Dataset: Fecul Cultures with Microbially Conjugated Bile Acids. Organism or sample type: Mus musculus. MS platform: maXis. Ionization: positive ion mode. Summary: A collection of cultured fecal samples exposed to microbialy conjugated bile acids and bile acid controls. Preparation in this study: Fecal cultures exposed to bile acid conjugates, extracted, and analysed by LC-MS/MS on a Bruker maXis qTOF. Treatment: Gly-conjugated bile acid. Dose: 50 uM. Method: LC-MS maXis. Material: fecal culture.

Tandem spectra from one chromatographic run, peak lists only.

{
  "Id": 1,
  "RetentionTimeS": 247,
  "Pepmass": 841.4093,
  "Mz": [105.0523, 120.0793, 184.1121, 187.1043, 212.1014, 215.1371, 229.1520, 230.1552, 231.1600, 244.1301, 245.1186, 263.1325, 263.1580, 264.1295, 325.1855, 365.1779, 416.1759, 440.2491, 441.2510, 442.2491, 491.1879, 492.1852, 508.2025, 579.2404, 581.2386, 634.3481, 640.3733, 735.2267, 755.3856, 763.3209, 809.4205, 820.2283, 824.3884, 832.8614, 833.3978, 834.3902],
  "RelativeIntensity": [450, 649, 584, 994, 1654, 526, 10000, 923, 485, 970, 432, 614, 462, 555, 514, 450, 497, 8750, 2034, 731, 731, 579, 737, 2302, 503, 573, 532, 479, 871, 684, 456, 579, 432, 626, 602, 479]
}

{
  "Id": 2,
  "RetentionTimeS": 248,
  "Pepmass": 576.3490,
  "Mz": [86.0958, 116.0717, 120.0812, 136.0755, 155.0803, 169.1263, 182.0831, 183.1435, 185.1629, 186.1653, 211.1498, 213.0888, 213.1579, 214.1590, 215.0999, 229.1537, 230.1561, 231.1568, 233.1311, 244.1238, 270.1818, 279.1326, 302.1396, 330.2339, 339.2482, 358.1292, 404.7273, 410.2508, 441.7615, 470.2743, 470.7876, 471.2313, 471.2720, 505.2080, 526.8223, 576.3532],
  "RelativeIntensity": [693, 248, 127, 356, 209, 235, 141, 266, 5649, 801, 129, 189, 2886, 297, 216, 10000, 1067, 215, 161, 191, 803, 1127, 134, 146, 142, 129, 240, 309, 149, 137, 152, 157, 133, 209, 154, 447]
}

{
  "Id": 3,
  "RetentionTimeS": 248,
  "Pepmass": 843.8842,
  "Mz": [116.0692, 188.1189, 213.1005, 213.1617, 215.1321, 229.1522, 230.1562, 231.1654, 244.1237, 247.1455, 263.1289, 264.1273, 292.1229, 293.1334, 318.1993, 325.1754, 339.2008, 358.1970, 376.1879, 385.6777, 410.1985, 440.2464, 441.2492, 462.2390, 486.2679, 491.1927, 527.2822, 554.3447, 562.2247, 579.2359, 579.2809, 580.2357, 755.3936, 833.8938, 833.9370, 843.8743],
  "RelativeIntensity": [999, 463, 561, 616, 597, 10000, 829, 676, 1066, 475, 585, 908, 835, 829, 1011, 555, 524, 481, 548, 573, 481, 5679, 939, 481, 512, 591, 616, 518, 487, 2900, 493, 512, 933, 524, 591, 1078]
}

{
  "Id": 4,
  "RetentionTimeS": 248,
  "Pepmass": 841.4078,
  "Mz": [112.0863, 136.0617, 147.0742, 212.0962, 213.1173, 229.1538, 230.1582, 231.1001, 231.1591, 236.0401, 244.1258, 263.1364, 264.1375, 292.1261, 318.2084, 323.1744, 343.1979, 344.1885, 359.1452, 375.1963, 423.2210, 440.2464, 441.2433, 442.2647, 478.2775, 490.2273, 491.2452, 513.1595, 553.3340, 579.2388, 580.2305, 618.2321, 640.3564, 675.8246, 755.4057, 833.4109],
  "RelativeIntensity": [781, 500, 547, 1774, 648, 10000, 2788, 726, 633, 625, 938, 664, 602, 1000, 695, 562, 578, 562, 570, 539, 523, 8853, 1781, 547, 508, 836, 547, 578, 578, 3633, 1031, 539, 1296, 656, 508, 1390]
}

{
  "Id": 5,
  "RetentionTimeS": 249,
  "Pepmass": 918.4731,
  "Mz": [195.1124, 197.1269, 208.0916, 212.1023, 213.1027, 229.1532, 243.1720, 244.1288, 251.1217, 311.2107, 323.1802, 342.1828, 358.2056, 366.2226, 387.2227, 389.2096, 410.1913, 428.2291, 429.2097, 440.2460, 509.2696, 510.2082, 512.2505, 561.2254, 573.2856, 640.3622, 641.3599, 646.6650, 702.3306, 752.3299, 780.3633, 787.4073, 876.1517, 902.4621, 916.6079, 918.4780],
  "RelativeIntensity": [1660, 1362, 1298, 2510, 1702, 7402, 3213, 1404, 1660, 1340, 3660, 1660, 1958, 1469, 1809, 1340, 1936, 1362, 1404, 3384, 1320, 1277, 1277, 1404, 2085, 10000, 3384, 1426, 1320, 1915, 1724, 1873, 1873, 2064, 1383, 3723]
}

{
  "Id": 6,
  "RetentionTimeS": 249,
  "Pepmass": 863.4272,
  "Mz": [86.0936, 209.0834, 221.0116, 229.1515, 230.1108, 385.2457, 397.1949, 413.2408, 426.2783, 433.7223, 440.2336, 481.1874, 543.3026, 548.2691, 549.2745, 640.3708, 674.3400, 731.6478, 779.8599, 794.6953, 848.3726, 860.7585, 861.4471, 863.4304],
  "RelativeIntensity": [318, 323, 313, 657, 914, 375, 359, 329, 313, 298, 298, 313, 447, 678, 575, 411, 318, 390, 318, 370, 303, 550, 298, 10000]
}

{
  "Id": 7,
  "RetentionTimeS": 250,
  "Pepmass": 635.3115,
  "Mz": [86.0913, 136.0711, 156.0663, 166.0509, 186.1698, 197.1253, 199.0564, 213.1171, 223.1095, 229.1520, 230.1664, 233.1258, 247.1081, 248.1280, 261.1210, 263.1368, 265.1138, 279.1319, 280.1351, 288.1486, 293.1335, 298.0531, 318.1298, 340.1145, 358.2224, 433.2570, 470.2397, 488.2467, 519.1805, 535.2889, 537.2183, 539.2399, 558.2759, 592.2815, 617.3089, 618.2945],
  "RelativeIntensity": [893, 803, 676, 640, 586, 685, 586, 695, 812, 2957, 595, 1208, 640, 784, 748, 812, 739, 10000, 1379, 595, 685, 667, 595, 622, 658, 631, 649, 965, 622, 676, 712, 1001, 721, 685, 911, 685]
}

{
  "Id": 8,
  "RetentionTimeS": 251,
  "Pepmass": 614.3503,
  "Mz": [116.0653, 127.0852, 136.0721, 155.0792, 166.0850, 169.1301, 197.1299, 199.1791, 212.1342, 215.1372, 216.1366, 226.1531, 227.1749, 229.1492, 272.1574, 273.1658, 292.1255, 293.1255, 295.1661, 310.2099, 326.1617, 367.2393, 385.2414, 390.2480, 407.2605, 421.1753, 423.2954, 455.2336, 480.3278, 481.3160, 498.2518, 534.2524, 536.3771, 581.3641, 582.3759, 586.3757],
  "RelativeIntensity": [493, 418, 1610, 2184, 458, 523, 811, 423, 478, 10000, 921, 483, 971, 750, 6284, 513, 388, 770, 453, 443, 513, 438, 1676, 468, 518, 1022, 574, 508, 533, 392, 433, 639, 392, 790, 584, 428]
}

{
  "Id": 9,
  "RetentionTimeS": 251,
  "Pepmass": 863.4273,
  "Mz": [115.0377, 120.0761, 141.0994, 147.0756, 169.0941, 170.0975, 187.1039, 199.1059, 217.1435, 222.1582, 227.1080, 230.1076, 244.1356, 263.1319, 298.1465, 316.1613, 326.1656, 358.1658, 392.1864, 430.2162, 466.7570, 471.2144, 473.2438, 514.2588, 542.2557, 542.2868, 543.2507, 548.2694, 549.2664, 641.3408, 695.3266, 760.3904, 788.4081, 795.3816, 861.7520, 863.4188],
  "RelativeIntensity": [1033, 913, 1041, 742, 2432, 802, 845, 1143, 682, 828, 1527, 1741, 811, 793, 1143, 1049, 3926, 717, 1356, 657, 793, 734, 2559, 896, 1016, 887, 742, 6338, 1937, 1467, 1100, 939, 981, 665, 682, 10000]
}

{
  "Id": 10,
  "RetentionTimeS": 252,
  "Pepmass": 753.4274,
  "Mz": [169.1331, 197.1275, 229.1521, 230.1130, 230.1538, 240.0997, 241.0871, 258.1066, 259.1116, 263.1296, 310.2114, 311.2122, 338.1343, 355.1654, 409.2090, 410.2087, 426.2379, 436.2167, 437.1985, 438.2032, 454.2290, 522.2989, 539.3143, 550.2825, 551.2906, 567.3114, 568.3191, 569.3221, 607.3094, 624.3304, 624.8707, 625.3710, 686.3994, 744.4294, 744.9269, 753.4249],
  "RelativeIntensity": [657, 697, 10000, 2852, 1417, 1531, 843, 9351, 1105, 526, 888, 571, 511, 400, 2285, 629, 508, 1300, 3867, 828, 2096, 565, 583, 1829, 782, 3340, 928, 520, 748, 600, 1829, 1379, 1625, 883, 688, 6797]
}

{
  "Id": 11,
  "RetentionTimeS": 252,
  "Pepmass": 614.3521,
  "Mz": [86.0955, 102.0493, 120.0788, 127.0828, 155.0760, 158.0623, 189.1186, 197.1283, 211.1477, 215.1383, 216.1410, 217.1169, 226.1494, 230.1082, 242.1049, 244.1645, 258.0977, 263.1352, 267.1171, 272.1568, 292.1264, 300.1607, 310.2137, 342.2243, 346.1668, 385.2318, 390.2340, 407.2888, 415.2212, 421.1699, 518.3005, 534.2577, 538.2264, 563.3640, 581.3595, 582.3730],
  "RelativeIntensity": [1290, 725, 1729, 1121, 2294, 531, 1450, 936, 742, 10000, 1223, 616, 1223, 3230, 531, 666, 734, 683, 599, 7124, 1205, 590, 776, 548, 632, 734, 590, 717, 565, 986, 843, 986, 557, 582, 902, 776]
}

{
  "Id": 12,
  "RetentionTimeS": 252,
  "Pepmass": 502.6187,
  "Mz": [101.0708, 110.0695, 129.1044, 132.1013, 169.1328, 182.0546, 183.1447, 185.0927, 195.0780, 197.1232, 212.1058, 227.1709, 229.1538, 230.1095, 230.1557, 231.1092, 234.1099, 240.0959, 241.0803, 243.1725, 244.1723, 258.1019, 283.1376, 335.1793, 337.1524, 338.1319, 341.2195, 354.1721, 355.1599, 367.2344, 409.2003, 410.2410, 413.2536, 436.2088, 437.1972, 467.2642],
  "RelativeIntensity": [903, 673, 726, 805, 2637, 699, 1301, 805, 814, 1938, 2886, 779, 10000, 5352, 1752, 1239, 717, 2566, 1327, 717, 797, 1416, 894, 823, 1186, 1929, 663, 655, 690, 1230, 779, 663, 1097, 673, 1787, 903]
}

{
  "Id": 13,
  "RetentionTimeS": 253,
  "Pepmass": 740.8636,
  "Mz": [102.0529, 104.0544, 166.0822, 167.0776, 185.0908, 209.0880, 210.0920, 213.1233, 217.1304, 218.1267, 229.1538, 233.0884, 235.0914, 245.1225, 246.1290, 261.0880, 263.1339, 264.1390, 292.1237, 340.1205, 341.1408, 361.1923, 362.2026, 375.1671, 392.1773, 427.2337, 460.2090, 505.1906, 547.2982, 588.2900, 611.3207, 670.3281, 714.3701, 730.3889, 731.8489, 740.8654],
  "RelativeIntensity": [306, 209, 1074, 207, 639, 521, 228, 271, 598, 314, 217, 899, 359, 856, 284, 915, 10000, 1348, 212, 236, 215, 529, 274, 260, 652, 220, 207, 282, 215, 215, 260, 215, 330, 362, 223, 397]
}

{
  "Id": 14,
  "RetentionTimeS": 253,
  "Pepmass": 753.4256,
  "Mz": [169.1301, 197.1255, 229.1518, 230.1118, 230.1562, 240.0930, 241.0786, 258.1057, 259.1065, 310.2099, 338.1311, 355.1614, 367.2311, 409.2040, 436.2158, 437.1988, 438.2002, 454.2268, 526.8137, 530.2927, 550.2855, 551.2861, 567.3097, 568.3158, 607.3055, 624.3336, 624.8732, 625.3750, 625.8788, 626.3782, 686.3962, 687.3984, 744.4200, 744.9194, 745.4218, 753.4252],
  "RelativeIntensity": [720, 721, 4890, 1451, 657, 571, 400, 3923, 522, 664, 445, 280, 277, 705, 301, 2209, 357, 745, 374, 536, 1057, 368, 1791, 439, 490, 482, 3555, 2578, 761, 357, 688, 260, 1653, 1853, 720, 10000]
}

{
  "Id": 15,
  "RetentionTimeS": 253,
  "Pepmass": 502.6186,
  "Mz": [104.0525, 120.0796, 129.0630, 155.0725, 167.0773, 169.1314, 170.1360, 195.0728, 197.1260, 212.0973, 213.0889, 214.1225, 215.1408, 217.1348, 223.0750, 229.1539, 230.1125, 230.1547, 231.1102, 231.1542, 240.0954, 241.0829, 258.1085, 259.1128, 337.1646, 338.1233, 339.1395, 342.2117, 367.2274, 391.1989, 433.2566, 437.1971, 454.2307, 456.7462, 467.2909, 487.2200],
  "RelativeIntensity": [394, 534, 485, 375, 565, 3801, 640, 1580, 2925, 1436, 549, 436, 523, 466, 334, 10000, 2573, 1019, 436, 421, 2281, 906, 2111, 583, 424, 394, 349, 360, 349, 519, 432, 1061, 830, 349, 413, 337]
}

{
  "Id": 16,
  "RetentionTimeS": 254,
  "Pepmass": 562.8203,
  "Mz": [84.0457, 118.0845, 120.0839, 148.0599, 167.1138, 171.1483, 197.1285, 199.1056, 199.1419, 201.1177, 227.1001, 228.1047, 229.1227, 241.0888, 242.1443, 245.1105, 246.1202, 247.1352, 298.2068, 326.1677, 342.1850, 343.1753, 344.1795, 345.1791, 346.1751, 355.1686, 358.2147, 395.2612, 427.2757, 455.2689, 469.2227, 472.2939, 473.2913, 487.2643, 555.3267, 556.3256],
  "RelativeIntensity": [682, 542, 857, 997, 577, 2705, 664, 2465, 5688, 746, 5591, 1259, 548, 554, 577, 10000, 2384, 1066, 1544, 1055, 1754, 845, 4062, 1357, 670, 828, 682, 1008, 490, 1580, 775, 1899, 606, 618, 577, 623]
}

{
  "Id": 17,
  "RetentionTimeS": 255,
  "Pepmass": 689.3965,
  "Mz": [116.0683, 169.1310, 185.1636, 199.1072, 209.0905, 213.1574, 227.1017, 229.1521, 230.1550, 280.1625, 281.1652, 302.1487, 308.1577, 326.1695, 367.2273, 376.2255, 393.2448, 394.2488, 411.2541, 421.2400, 422.2454, 438.2029, 439.2536, 440.2524, 478.2631, 479.2593, 496.2701, 497.2909, 530.2955, 531.2940, 674.3904, 680.3821, 683.3938, 686.3948, 687.3972, 689.3930],
  "RelativeIntensity": [200, 396, 187, 999, 502, 224, 659, 10000, 1209, 1467, 226, 247, 1331, 852, 280, 211, 2213, 438, 272, 894, 453, 250, 1097, 232, 1357, 203, 741, 216, 298, 276, 385, 417, 205, 717, 410, 2808]
}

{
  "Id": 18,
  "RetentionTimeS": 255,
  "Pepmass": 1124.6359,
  "Mz": [175.1083, 186.0883, 195.1379, 216.1346, 228.1035, 230.1151, 297.1959, 342.1876, 343.1845, 455.2668, 472.2427, 517.3151, 521.2159, 583.3242, 752.4975, 753.4189, 781.4687, 782.4732, 827.4418, 828.4137, 829.4164, 880.5387, 880.5912, 881.5449, 926.5020, 926.9886, 927.4955, 1051.5359, 1074.0717, 1101.7700, 1107.9652, 1119.8610, 1122.1726, 1124.6415],
  "RelativeIntensity": [440, 368, 323, 401, 385, 413, 446, 351, 435, 362, 764, 345, 345, 1544, 429, 329, 1104, 914, 1160, 758, 374, 541, 385, 563, 1951, 351, 1126, 379, 558, 541, 329, 368, 362, 10000]
}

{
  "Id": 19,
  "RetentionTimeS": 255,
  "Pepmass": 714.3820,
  "Mz": [118.0836, 129.1020, 166.0510, 171.1467, 172.1484, 175.1067, 176.1069, 199.1424, 200.1466, 205.0598, 229.1576, 244.1228, 247.1101, 277.1659, 304.1263, 322.1402, 323.1399, 324.1251, 324.1498, 342.1746, 343.1880, 421.2103, 454.7465, 455.2675, 473.2046, 530.2256, 583.3240, 584.3280, 585.2933, 585.3374, 647.3045, 648.3057, 649.3062, 653.3959, 654.4041, 682.3936],
  "RelativeIntensity": [708, 849, 858, 1512, 664, 6484, 743, 2291, 743, 1086, 994, 690, 616, 686, 624, 8032, 822, 594, 638, 686, 774, 2622, 589, 796, 2031, 1372, 4846, 1627, 589, 774, 10000, 4077, 2242, 2335, 1073, 664]
}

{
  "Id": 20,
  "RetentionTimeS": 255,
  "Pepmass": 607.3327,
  "Mz": [136.0726, 142.9419, 155.0815, 181.1010, 183.1492, 185.1608, 187.1011, 197.1191, 205.0733, 211.0914, 213.1559, 229.1528, 230.1107, 231.1097, 231.1665, 233.1305, 245.1106, 251.1821, 252.1261, 256.1676, 257.1642, 263.1399, 264.1312, 304.1616, 312.2147, 327.2339, 337.2184, 365.2291, 392.1865, 400.2016, 401.2014, 409.0032, 421.0789, 429.2440, 474.2719, 594.3337],
  "RelativeIntensity": [719, 508, 441, 399, 683, 1046, 411, 640, 465, 532, 514, 750, 10000, 604, 453, 393, 550, 393, 501, 423, 417, 1052, 435, 465, 393, 501, 894, 465, 411, 423, 399, 477, 459, 423, 447, 435]
}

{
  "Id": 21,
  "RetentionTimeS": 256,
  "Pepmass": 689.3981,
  "Mz": [86.0945, 185.1647, 197.1292, 199.1078, 209.0910, 227.1044, 229.1523, 230.1550, 245.1238, 280.1623, 281.1663, 302.1429, 308.1579, 310.2116, 326.1689, 327.1701, 376.2210, 393.2469, 394.2498, 411.2599, 421.2425, 422.2397, 437.1999, 439.2535, 440.2517, 441.7702, 470.2772, 473.2758, 478.2646, 479.2643, 496.2789, 530.2923, 683.4117, 686.3930, 687.3919, 689.3946],
  "RelativeIntensity": [509, 237, 338, 459, 616, 630, 10000, 1124, 209, 1890, 382, 226, 889, 360, 1318, 329, 355, 1615, 514, 219, 1075, 370, 394, 1383, 288, 220, 221, 242, 1008, 329, 452, 412, 341, 536, 228, 1700]
}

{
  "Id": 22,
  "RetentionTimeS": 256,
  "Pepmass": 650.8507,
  "Mz": [136.0732, 173.1290, 183.1452, 201.1219, 202.1256, 213.0864, 217.1308, 230.1123, 231.1156, 232.1170, 235.1467, 245.1266, 252.1353, 255.1638, 278.1494, 300.1909, 301.1945, 337.2223, 338.2245, 365.2165, 366.2191, 399.2038, 408.1921, 418.2305, 435.2591, 463.2540, 464.2537, 497.2743, 512.2950, 560.3048, 581.3425, 594.3257, 595.3284, 609.3400, 610.3419],
  "RelativeIntensity": [229, 273, 101, 1455, 152, 532, 245, 10000, 848, 168, 128, 134, 112, 120, 104, 2512, 588, 634, 163, 1107, 116, 166, 161, 117, 135, 674, 237, 153, 135, 247, 133, 1093, 278, 685, 304]
}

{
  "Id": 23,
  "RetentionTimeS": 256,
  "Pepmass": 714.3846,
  "Mz": [129.0998, 171.1483, 172.1505, 175.1048, 199.1428, 200.1479, 205.0639, 215.1337, 223.0669, 227.1003, 230.1127, 247.1073, 258.1424, 259.1445, 263.1376, 296.1893, 304.1258, 322.1411, 323.1435, 324.1420, 342.1771, 421.2128, 422.2101, 455.2623, 473.2044, 474.2044, 530.2348, 583.3218, 583.8215, 584.3199, 647.3032, 648.3063, 649.3071, 653.4015, 654.3975, 682.3892],
  "RelativeIntensity": [994, 1820, 493, 4944, 3315, 405, 1055, 388, 402, 589, 861, 1023, 626, 540, 490, 432, 432, 7080, 2012, 753, 486, 1918, 635, 1310, 2352, 645, 596, 3564, 493, 1212, 10000, 3628, 1641, 1030, 743, 596]
}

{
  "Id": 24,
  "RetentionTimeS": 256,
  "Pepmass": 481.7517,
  "Mz": [103.0522, 120.0795, 121.0840, 143.1174, 169.1050, 171.1099, 199.1069, 217.1316, 218.1383, 219.1473, 223.1068, 224.1117, 227.1032, 228.1031, 230.1136, 244.1274, 245.1284, 246.1315, 247.1449, 268.1652, 280.1681, 298.1758, 308.1593, 316.1684, 324.1568, 326.1712, 327.1750, 342.1826, 374.1721, 387.2351, 397.2022, 415.2252, 415.2561, 443.2274, 471.2233, 472.2290],
  "RelativeIntensity": [328, 10000, 774, 750, 309, 692, 872, 3069, 266, 770, 5547, 922, 5674, 828, 231, 535, 2944, 565, 596, 654, 229, 623, 219, 299, 299, 3430, 580, 315, 805, 369, 215, 235, 297, 338, 1847, 549]
}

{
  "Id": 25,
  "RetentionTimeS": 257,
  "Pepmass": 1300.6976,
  "Mz": [263.1275, 300.1912, 399.1990, 594.3211, 595.3242, 836.4462, 838.4415, 839.4418, 911.4366, 1071.6427, 1300.6995],
  "RelativeIntensity": [363, 405, 429, 2449, 732, 387, 1523, 351, 399, 423, 10000]
}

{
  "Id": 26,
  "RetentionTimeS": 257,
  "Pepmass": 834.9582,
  "Mz": [136.0734, 181.0934, 229.1522, 230.1107, 230.1558, 231.1708, 244.1281, 258.1035, 264.1261, 292.1281, 293.1305, 302.1485, 318.2002, 326.1737, 365.1650, 421.1696, 422.1721, 440.2487, 491.1748, 530.2970, 531.3099, 534.2217, 562.2155, 563.2051, 617.2988, 618.2908, 624.8776, 686.3910, 687.4102, 689.3973, 689.8911, 702.3704, 730.3791, 731.3851, 787.3936, 834.9614],
  "RelativeIntensity": [975, 865, 7715, 331, 1273, 324, 751, 389, 424, 5483, 1060, 428, 453, 385, 373, 4607, 1426, 1124, 479, 1289, 337, 317, 635, 619, 684, 431, 826, 671, 389, 739, 321, 317, 2388, 1121, 862, 10000]
}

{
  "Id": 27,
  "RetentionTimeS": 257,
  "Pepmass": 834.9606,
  "Mz": [136.0743, 181.0975, 229.1525, 230.1566, 231.1620, 275.1018, 292.1277, 293.1307, 404.1376, 421.1702, 422.1739, 423.1822, 439.2545, 440.2556, 473.2809, 491.1737, 530.2888, 531.3018, 562.2171, 584.1921, 589.3017, 617.2956, 618.2900, 624.8834, 625.3799, 625.8831, 640.3647, 686.3970, 687.4020, 689.3962, 689.8941, 730.3793, 731.3792, 787.3989, 788.4196, 834.9628],
  "RelativeIntensity": [582, 459, 4761, 606, 195, 229, 3308, 791, 239, 4478, 1326, 193, 186, 816, 192, 342, 398, 210, 639, 166, 168, 1071, 275, 437, 426, 165, 171, 742, 209, 462, 253, 1815, 536, 595, 330, 10000]
}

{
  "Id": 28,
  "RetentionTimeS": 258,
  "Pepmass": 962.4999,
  "Mz": [217.1332, 227.1039, 245.1280, 268.1622, 298.1736, 326.1694, 327.1769, 387.2372, 415.2354, 416.2362, 471.2251, 473.2398, 496.2729, 512.2870, 542.3006, 548.2711, 549.2756, 550.2764, 570.2925, 571.2943, 641.3263, 642.3314, 643.3325, 695.3508, 712.4039, 717.3659, 718.3638, 740.3986, 741.4069, 742.4023, 792.3957, 793.3992, 794.4017, 887.4698, 888.4663, 962.5026],
  "RelativeIntensity": [671, 904, 656, 629, 308, 2448, 475, 650, 807, 288, 1102, 880, 330, 308, 304, 8267, 3428, 404, 1575, 730, 631, 278, 385, 253, 377, 692, 294, 2791, 1013, 468, 6895, 3430, 1102, 888, 437, 10000]
}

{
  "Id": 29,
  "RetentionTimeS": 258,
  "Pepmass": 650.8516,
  "Mz": [133.0571, 136.0723, 173.1274, 174.1334, 183.1474, 201.1207, 202.1215, 213.0847, 229.1511, 230.1120, 231.1170, 232.1133, 235.1434, 245.1268, 255.1701, 263.1357, 269.1577, 300.1882, 301.1953, 337.2220, 365.2132, 366.2166, 399.1990, 408.1891, 418.2350, 435.2583, 463.2499, 464.2590, 497.2679, 560.3025, 562.2573, 581.3416, 594.3207, 595.3260, 609.3336, 610.3367],
  "RelativeIntensity": [118, 166, 393, 123, 142, 1259, 151, 359, 184, 10000, 1039, 151, 203, 129, 126, 146, 108, 2130, 719, 592, 727, 224, 169, 106, 106, 199, 511, 112, 109, 154, 102, 242, 1326, 318, 706, 183]
}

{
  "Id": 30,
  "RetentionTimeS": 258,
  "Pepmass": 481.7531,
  "Mz": [103.0535, 120.0793, 121.0830, 143.1159, 169.0954, 171.1105, 183.1120, 199.1065, 209.0908, 217.1317, 218.1347, 219.1461, 223.1079, 224.1079, 227.1013, 228.1079, 244.1291, 245.1281, 246.1335, 247.1406, 268.1647, 298.1728, 316.1666, 326.1736, 327.1743, 374.1734, 387.2315, 397.2149, 397.2517, 415.2324, 425.2364, 443.2287, 445.2508, 471.2235, 472.2259, 473.2360],
  "RelativeIntensity": [367, 10000, 779, 731, 268, 923, 249, 1055, 220, 2712, 267, 579, 5640, 722, 5205, 373, 375, 2759, 424, 457, 1100, 907, 252, 3652, 674, 230, 267, 241, 211, 491, 504, 314, 268, 2493, 460, 383]
}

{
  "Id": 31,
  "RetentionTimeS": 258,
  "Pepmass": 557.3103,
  "Mz": [118.0818, 132.0995, 136.0742, 137.0773, 155.0829, 169.1317, 181.0943, 182.0956, 183.1477, 197.1267, 229.1517, 230.1148, 230.1537, 247.1052, 258.0719, 258.1082, 264.1329, 275.1035, 292.1262, 293.1303, 308.1563, 310.2053, 326.1620, 367.2383, 376.2277, 392.2101, 404.1402, 410.1959, 410.2669, 421.1665, 422.1772, 426.2299, 436.2410, 440.2532, 518.2161, 529.3232],
  "RelativeIntensity": [260, 295, 2808, 327, 281, 1268, 2407, 265, 646, 1008, 10000, 330, 982, 295, 269, 980, 269, 580, 4644, 334, 274, 330, 344, 332, 383, 248, 279, 295, 230, 1812, 265, 232, 235, 253, 313, 241]
}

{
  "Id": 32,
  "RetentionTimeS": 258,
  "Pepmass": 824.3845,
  "Mz": [155.0831, 183.1458, 203.1028, 212.0968, 229.1537, 230.1556, 235.1480, 244.1305, 245.1222, 251.1250, 288.1220, 300.1911, 343.1968, 360.1918, 361.1957, 376.1556, 440.2503, 441.2587, 463.2543, 473.1635, 491.1742, 492.1792, 516.2105, 523.2568, 534.2183, 535.2181, 562.2130, 563.2239, 564.2155, 622.3211, 624.3330, 647.3127, 707.3717, 708.3749, 756.4017, 822.4348],
  "RelativeIntensity": [806, 586, 945, 1292, 10000, 992, 559, 2051, 1812, 612, 2263, 1152, 945, 6187, 3335, 1251, 6353, 1332, 1125, 1458, 6074, 1691, 673, 726, 1658, 1351, 7808, 2130, 599, 579, 652, 765, 886, 786, 1012, 1937]
}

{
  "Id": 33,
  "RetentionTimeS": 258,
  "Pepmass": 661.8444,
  "Mz": [120.0757, 147.0754, 173.1255, 201.1198, 227.1011, 229.1548, 230.1128, 231.1115, 244.1304, 245.1120, 246.1108, 263.1358, 274.0336, 293.1610, 300.1895, 313.1192, 337.2325, 355.1618, 365.2094, 374.1722, 397.2404, 405.1410, 419.2226, 435.2571, 455.2651, 456.2696, 463.2540, 464.2685, 496.3130, 497.3140, 560.3056, 583.3251, 584.3243, 594.3135, 609.3387, 610.3408],
  "RelativeIntensity": [269, 255, 342, 1508, 342, 597, 5664, 295, 262, 10000, 1038, 404, 266, 269, 2229, 273, 262, 393, 320, 331, 488, 262, 324, 310, 368, 277, 681, 280, 958, 415, 342, 947, 411, 437, 273, 299]
}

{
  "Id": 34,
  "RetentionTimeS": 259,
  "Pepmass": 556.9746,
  "Mz": [86.0941, 101.0712, 136.0737, 169.1353, 172.1022, 181.0590, 181.0958, 183.1417, 197.1284, 201.1189, 212.1044, 217.1335, 229.1544, 230.1586, 254.1505, 258.1039, 264.1345, 274.1635, 275.0982, 282.2211, 292.1269, 293.1339, 308.1570, 310.2121, 313.6924, 326.1688, 360.1897, 376.2223, 398.7389, 421.1701, 422.1638, 423.1674, 437.2142, 439.2257, 518.2280, 519.2230],
  "RelativeIntensity": [411, 300, 2834, 1171, 290, 362, 2864, 264, 1332, 406, 284, 421, 10000, 1248, 382, 656, 715, 286, 658, 311, 3967, 541, 296, 266, 311, 478, 286, 362, 233, 1974, 509, 229, 239, 247, 511, 368]
}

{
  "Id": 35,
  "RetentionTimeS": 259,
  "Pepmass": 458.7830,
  "Mz": [88.0382, 97.0613, 110.0675, 121.0416, 132.1067, 136.0780, 137.0127, 138.0631, 162.0551, 183.1447, 185.1641, 200.1411, 206.1303, 217.1206, 223.0500, 229.1538, 230.1569, 234.1226, 245.1333, 251.1483, 252.1497, 296.1583, 346.2225, 347.1796, 348.1686, 365.1934, 366.1892, 367.1871, 374.2181, 392.2324, 393.1916, 393.2391, 433.2937, 435.2538, 439.2844, 450.2814],
  "RelativeIntensity": [233, 247, 700, 290, 244, 332, 237, 230, 297, 463, 237, 714, 283, 276, 219, 10000, 1456, 269, 233, 724, 629, 244, 339, 1071, 223, 3384, 1337, 470, 456, 255, 290, 357, 237, 272, 290, 435]
}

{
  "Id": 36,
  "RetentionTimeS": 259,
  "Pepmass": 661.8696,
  "Mz": [86.0960, 101.0695, 148.0595, 173.1267, 183.1492, 199.1040, 201.1227, 209.0881, 227.0994, 229.1543, 230.1108, 230.1603, 245.1118, 246.1151, 247.1181, 272.1135, 296.1920, 298.1806, 300.1876, 342.1815, 355.1653, 356.1409, 373.1721, 395.2598, 397.2471, 398.2433, 413.0711, 455.2795, 468.3239, 479.3048, 496.3097, 497.3188, 565.3101, 583.3284, 584.3260, 593.3745],
  "RelativeIntensity": [171, 294, 199, 361, 221, 331, 496, 271, 127, 450, 761, 134, 10000, 926, 266, 131, 137, 269, 163, 236, 135, 349, 281, 174, 599, 202, 124, 171, 258, 153, 1226, 194, 143, 1095, 502, 199]
}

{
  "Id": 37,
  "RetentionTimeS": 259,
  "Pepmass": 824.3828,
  "Mz": [86.0947, 201.1215, 212.1019, 217.0759, 229.1533, 230.1592, 244.1279, 245.1303, 263.1476, 275.1032, 300.1881, 357.2214, 360.1900, 361.2052, 376.1558, 440.2520, 441.2542, 452.1419, 465.2517, 473.1685, 481.1735, 491.1735, 492.1805, 534.2203, 535.2104, 553.3324, 562.2128, 563.2031, 563.2341, 619.3091, 620.3359, 647.3321, 656.3311, 657.3210, 814.0135, 822.4595],
  "RelativeIntensity": [709, 564, 1519, 810, 9604, 875, 10000, 3123, 564, 658, 998, 701, 4453, 1034, 1287, 4346, 637, 586, 651, 1013, 557, 3782, 875, 3037, 629, 839, 5371, 933, 868, 687, 875, 643, 1635, 1294, 593, 1294]
}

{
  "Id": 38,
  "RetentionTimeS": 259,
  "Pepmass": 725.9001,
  "Mz": [86.0968, 120.0808, 132.1064, 147.0799, 203.1480, 205.0606, 225.1255, 227.1041, 230.1096, 242.1480, 245.1127, 246.1135, 247.1230, 295.1501, 296.2049, 297.1858, 302.1497, 314.1840, 322.1384, 323.1574, 342.1846, 356.1472, 373.1686, 395.2552, 473.2249, 489.2633, 525.3094, 583.3171, 584.3157, 596.3719, 607.3704, 624.3699, 625.3852, 627.3676, 640.3642, 686.3008],
  "RelativeIntensity": [423, 638, 485, 356, 315, 303, 340, 535, 323, 340, 10000, 1455, 323, 497, 369, 298, 390, 298, 746, 593, 456, 344, 485, 456, 298, 290, 796, 1526, 750, 439, 394, 2500, 638, 352, 356, 361]
}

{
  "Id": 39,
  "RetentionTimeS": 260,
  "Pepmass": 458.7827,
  "Mz": [86.0960, 110.0703, 129.1024, 136.0821, 138.0620, 155.1171, 183.1493, 194.1194, 200.1383, 217.0774, 223.1547, 229.1542, 230.1585, 231.1702, 233.1398, 234.1242, 251.1481, 261.1310, 262.1356, 262.1604, 279.1438, 302.1544, 321.1983, 324.2290, 326.1862, 336.1982, 342.2401, 347.1827, 348.1732, 365.1920, 366.2007, 371.7273, 374.2194, 392.2305, 433.2489, 450.2870],
  "RelativeIntensity": [359, 2008, 183, 189, 176, 363, 429, 196, 748, 174, 978, 10000, 1620, 207, 438, 262, 1644, 220, 258, 181, 350, 194, 242, 187, 280, 211, 207, 1882, 594, 6519, 579, 189, 207, 610, 174, 553]
}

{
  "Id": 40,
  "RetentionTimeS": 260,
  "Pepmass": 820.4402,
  "Mz": [130.0549, 186.0711, 199.1296, 205.1185, 213.1265, 213.1597, 217.1341, 227.1042, 229.1516, 244.1272, 245.1296, 246.1311, 247.1434, 248.1390, 263.1291, 339.2010, 357.2062, 360.1901, 361.1806, 376.2175, 408.1921, 410.2148, 461.2350, 463.2570, 491.1742, 560.3102, 562.2034, 592.3455, 609.3393, 620.3381, 621.3431, 656.3230, 657.3331, 669.8088, 708.3776, 778.2231],
  "RelativeIntensity": [236, 263, 201, 192, 316, 289, 254, 204, 357, 10000, 1602, 505, 222, 236, 204, 198, 272, 1737, 230, 732, 408, 186, 189, 224, 281, 281, 322, 372, 242, 431, 352, 1687, 591, 195, 369, 201]
}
